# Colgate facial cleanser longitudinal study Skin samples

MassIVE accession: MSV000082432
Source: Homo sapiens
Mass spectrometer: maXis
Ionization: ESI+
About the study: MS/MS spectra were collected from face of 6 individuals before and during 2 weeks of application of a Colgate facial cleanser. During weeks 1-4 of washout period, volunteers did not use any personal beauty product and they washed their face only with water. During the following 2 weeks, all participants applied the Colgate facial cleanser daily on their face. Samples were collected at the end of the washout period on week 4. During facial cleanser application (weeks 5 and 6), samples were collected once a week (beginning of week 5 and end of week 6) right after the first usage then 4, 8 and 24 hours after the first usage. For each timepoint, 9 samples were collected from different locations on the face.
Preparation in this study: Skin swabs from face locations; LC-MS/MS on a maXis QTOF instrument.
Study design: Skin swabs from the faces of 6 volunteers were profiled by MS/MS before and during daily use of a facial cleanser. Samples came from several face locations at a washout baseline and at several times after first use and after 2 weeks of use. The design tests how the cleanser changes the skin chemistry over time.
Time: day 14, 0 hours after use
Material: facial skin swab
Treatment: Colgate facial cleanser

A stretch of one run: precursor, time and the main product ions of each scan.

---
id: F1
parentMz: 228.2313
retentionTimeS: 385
peaks:
  83.081: 18
  93.067: 18
  117.090: 17
  121.108: 13
  125.093: 21
  175.144: 13
  191.183: 10
  204.955: 10
  209.190: 11
  228.235: 100

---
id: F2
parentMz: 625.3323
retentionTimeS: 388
peaks:
  308.245: 9
  322.229: 6
  323.257: 9
  325.233: 26
  326.238: 7
  569.276: 15
  622.029: 12
  623.306: 6
  623.338: 5
  625.336: 100

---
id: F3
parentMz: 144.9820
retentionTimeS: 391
peaks:
  103.955: 15
  121.967: 100
  122.973: 15
  131.967: 20
  144.981: 87

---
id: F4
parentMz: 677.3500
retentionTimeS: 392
peaks:
  89.056: 2
  177.113: 3
  239.083: 2
  323.259: 4
  325.231: 11
  326.243: 3
  557.403: 13
  597.458: 10
  598.461: 3
  677.353: 100

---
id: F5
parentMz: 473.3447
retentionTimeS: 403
peaks:
  89.059: 1
  133.085: 3
  177.113: 2
  195.123: 17
  196.126: 4
  275.078: 2
  391.342: 41
  392.346: 11
  471.237: 25
  473.345: 100

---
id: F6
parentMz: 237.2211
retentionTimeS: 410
peaks:
  97.101: 11
  111.111: 10
  115.111: 13
  121.098: 15
  135.115: 13
  155.104: 15
  179.069: 10
  219.214: 26
  220.217: 7
  237.218: 100

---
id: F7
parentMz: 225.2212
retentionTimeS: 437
peaks:
  82.074: 28
  95.084: 93
  97.103: 65
  109.099: 60
  111.117: 45
  112.125: 35
  123.115: 100
  151.147: 21
  207.215: 35
  225.224: 89

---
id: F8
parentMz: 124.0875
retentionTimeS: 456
peaks:
  81.066: 7
  124.087: 100

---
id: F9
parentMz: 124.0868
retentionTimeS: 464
peaks:
  123.120: 6
  123.965: 37
  124.087: 100

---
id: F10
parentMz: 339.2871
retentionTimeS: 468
peaks:
  123.118: 8
  139.105: 8
  193.198: 12
  198.183: 8
  259.238: 10
  291.274: 14
  293.173: 8
  293.253: 11
  321.313: 9
  339.285: 100

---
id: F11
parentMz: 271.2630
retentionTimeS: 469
peaks:
  95.089: 91
  97.099: 100
  101.063: 79
  109.102: 75
  111.125: 91
  139.112: 90
  177.162: 80
  201.191: 83
  205.202: 72
  229.216: 71

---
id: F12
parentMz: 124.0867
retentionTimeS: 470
peaks:
  105.952: 4
  124.086: 100
